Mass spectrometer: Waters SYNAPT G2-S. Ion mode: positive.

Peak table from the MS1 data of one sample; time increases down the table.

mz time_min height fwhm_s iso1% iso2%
1130.279 5.24 4.0e2 2 - -
1025.252 5.24 3.8e2 7 - -
874.230 5.25 6.1e2 3 - -
801.209 5.25 4.3e2 13 - -
1024.247 5.26 5.8e2 2 - -
1170.276 5.26 4.0e2 6 - -
1097.274 5.26 7.4e2 7 - -
800.207 5.26 4.3e2 6 - -
875.224 5.26 8.7e2 18 - -
983.232 5.26 7.1e2 8 - -
362.356 5.26 4.3e2 2 - -
136.009 5.26 3.9e2 7 - -
688.169 5.27 6.5e2 5 22 -
1128.269 5.27 4.3e2 8 - -
252.029 5.28 4.3e2 12 - -
1021.254 5.28 8.2e2 10 - -
1130.261 5.29 7.1e2 10 78 -
950.246 5.29 7.0e2 5 - -
1023.257 5.29 7.8e2 2 - -
762.185 5.29 6.0e2 13 28 -
1057.245 5.30 6.6e2 8 - -
983.230 5.30 7.5e2 11 - -
1095.269 5.30 6.9e2 9 - -
250.070 5.30 6.1e2 15 - -
761.176 5.32 5.1e2 2 - -
612.159 5.33 7.1e2 1 - -
613.159 5.33 4.7e2 2 - -
537.138 5.33 4.5e2 7 - -
279.127 5.33 4.3e2 9 - -
515.514 5.33 7.3e2 5 - -
1170.285 5.33 4.6e2 10 - -
538.138 5.33 4.2e2 14 - -
874.226 5.34 8.2e2 12 - -
1022.263 5.36 5.9e2 5 - -
252.026 5.36 4.8e2 6 - -
147.043 5.36 4.1e2 9 - -
835.202 5.39 6.7e2 7 - -
284.321 5.41 6.9e2 12 - -
873.233 5.41 6.2e2 6 - -
337.085 5.41 5.5e2 5 - -
427.062 5.41 5.0e2 8 - -
613.155 5.42 5.1e2 2 - -
612.163 5.42 4.4e2 3 - -
836.195 5.43 5.5e2 2 - -
1055.259 5.43 5.4e2 2 - -
1058.243 5.43 4.2e2 1 - -
1169.279 5.44 5.5e2 1 - -
874.218 5.44 5.4e2 2 - -
876.224 5.44 5.0e2 3 - -
233.078 5.44 3.8e2 2 - -
313.029 5.44 3.8e2 1 - -
800.208 5.45 5.7e2 2 - -
1024.256 5.45 6.4e2 4 - -
949.247 5.46 7.7e2 3 - -
1054.255 5.46 7.3e2 3 - -
163.039 5.46 5.4e2 1 - -
800.216 5.46 3.7e2 2 - -
1095.271 5.47 6.9e2 15 72 -
104.999 5.47 5.9e2 2 - -
1170.292 5.47 3.8e2 3 - -
252.030 5.47 4.0e2 10 - -
537.140 5.48 4.4e2 8 - -
214.247 5.49 6.8e2 3 - -
950.251 5.49 3.9e2 1 - -
337.082 5.50 4.7e2 1 - -
1131.262 5.50 4.1e2 9 87 -
219.007 5.50 3.8e2 2 - -
163.038 5.51 5.1e2 11 - -
1056.229 5.51 4.5e2 3 - -
262.054 5.51 4.2e2 2 - -
875.216 5.51 6.0e2 2 - -
762.183 5.51 4.9e2 4 - -
983.236 5.52 6.3e2 8 - -
237.048 5.52 4.6e2 2 - -
836.194 5.52 4.4e2 3 46 -
1057.238 5.52 5.8e2 5 - -
253.025 5.52 4.9e2 5 - -
364.176 5.52 3.8e2 13 - -
873.233 5.53 5.7e2 6 - -
104.999 5.53 5.3e2 3 - -
411.094 5.56 4.4e2 6 - -
1097.271 5.56 7.3e2 11 - -
250.073 5.56 6.0e2 4 - -
947.249 5.61 6.3e2 3 - -
537.144 5.61 5.5e2 5 - -
876.222 5.61 4.4e2 6 55 -
835.196 5.61 7.3e2 1 - -
981.240 5.61 8.3e2 6 - -
104.999 5.62 4.8e2 3 - -
1054.246 5.62 8.4e2 3 - -
983.225 5.62 5.8e2 2 73 -
1096.262 5.62 4.9e2 4 - -
1129.262 5.62 6.4e2 20 - -
237.052 5.63 7.1e2 6 - -
1097.271 5.63 6.0e2 2 60 -
515.516 5.63 5.3e2 14 - -
836.193 5.63 4.4e2 4 - -
347.169 5.63 4.6e2 6 - -
910.219 5.63 3.8e2 3 49 -
1170.290 5.64 4.4e2 4 - -
1057.248 5.65 8.2e2 4 - -
949.251 5.65 5.6e2 2 66 -
1170.277 5.65 4.2e2 4 - -
687.164 5.66 6.3e2 1 - -
1056.231 5.67 5.2e2 5 48 -
876.225 5.67 4.5e2 11 - -
132.015 5.68 3.9e2 3 - -
237.050 5.68 7.7e2 2 - -
252.030 5.68 3.8e2 13 - -
1056.244 5.69 8.1e2 4 - -
983.232 5.69 7.5e2 6 - -
515.519 5.69 6.2e2 3 - -
909.228 5.69 4.8e2 3 - -
836.205 5.69 4.2e2 4 - -
147.044 5.69 3.9e2 4 - -
250.071 5.70 7.0e2 8 - -
1024.258 5.70 4.4e2 6 - -
1096.275 5.73 6.4e2 10 - -
687.182 5.73 4.0e2 3 - -
1097.264 5.74 6.0e2 6 - -
334.321 5.75 4.7e2 4 - -
836.210 5.75 4.1e2 4 - -
762.184 5.75 3.9e2 20 - -
1169.292 5.75 3.9e2 10 - -
295.122 5.75 3.8e2 4 - -
981.214 5.75 3.8e2 4 - -
947.249 5.75 8.2e2 3 - -
909.223 5.75 5.8e2 6 - -
515.521 5.75 5.6e2 1 - -
459.457 5.75 4.9e2 9 - -
835.214 5.75 4.2e2 2 - -
984.226 5.75 4.0e2 6 - -
1171.282 5.76 4.6e2 2 - -
799.215 5.78 5.4e2 6 - -
949.227 5.78 7.9e2 4 - -
1054.246 5.79 8.0e2 9 104 -
237.053 5.79 6.8e2 8 - -
1023.263 5.79 6.6e2 3 - -
1097.274 5.79 6.4e2 4 75 -
1170.283 5.79 4.9e2 3 58 -
337.087 5.81 4.9e2 19 - -
362.356 5.83 4.1e2 2 - -
326.368 5.83 3.9e2 5 - -
263.097 5.83 8.5e2 7 - -
910.211 5.83 4.4e2 1 - -
1128.250 5.83 4.0e2 2 - -
687.181 5.84 4.3e2 4 45 -
427.065 5.84 4.0e2 7 - -
910.222 5.85 4.7e2 1 - -
1022.248 5.85 4.9e2 5 64 -
240.261 5.85 6.5e2 5 - -
836.200 5.85 4.3e2 6 - -
132.015 5.85 4.0e2 1 - -
252.029 5.85 3.8e2 4 - -
1097.266 5.87 6.0e2 6 - -
876.225 5.87 4.0e2 5 74 -
262.055 5.87 5.5e2 8 - -
337.083 5.87 4.9e2 11 - -
1055.257 5.89 4.2e2 3 - -
688.166 5.89 4.0e2 6 - -
515.516 5.90 6.7e2 11 - -
250.072 5.90 5.0e2 7 - -
1130.272 5.90 4.0e2 2 - -
751.197 5.90 4.0e2 1 - -
761.185 5.91 8.0e2 10 - -
801.205 5.91 4.0e2 4 - -
873.234 5.93 6.8e2 2 - -
237.054 5.93 6.4e2 2 - -
800.211 5.93 4.7e2 4 - -
1022.254 5.95 8.5e2 3 - -
515.510 5.95 4.0e2 3 - -
687.164 5.95 5.2e2 1 - -
1130.259 5.95 4.7e2 3 82 -
1057.238 5.95 4.6e2 2 - -
1170.282 5.95 3.7e2 1 - -
909.218 5.96 7.5e2 5 - -
801.210 5.96 4.6e2 2 - -
981.246 5.96 4.6e2 6 - -
161.041 5.96 7.8e2 12 - -
874.234 5.97 7.7e2 1 - -
612.163 5.97 4.4e2 3 - -
536.143 5.97 7.7e2 4 - -
1023.250 5.97 7.5e2 1 - -
1169.290 5.97 5.0e2 1 41 39
836.197 5.97 4.7e2 2 - -
876.226 5.98 4.0e2 8 - -
1095.265 5.98 4.3e2 5 - -
1022.260 5.99 6.5e2 2 - -
1095.275 5.99 5.6e2 15 - -
1024.254 5.99 3.8e2 14 - -
799.221 5.99 3.7e2 2 - -
950.239 5.99 5.4e2 8 - -
354.157 5.99 4.2e2 6 - -
284.323 6.00 7.8e2 5 - -
875.228 6.00 5.3e2 8 - -
537.139 6.01 5.1e2 5 - -
230.241 6.01 3.9e2 5 - -
799.210 6.01 5.5e2 5 - -
906.203 6.01 5.0e2 6 - -
1128.264 6.01 4.4e2 8 - -
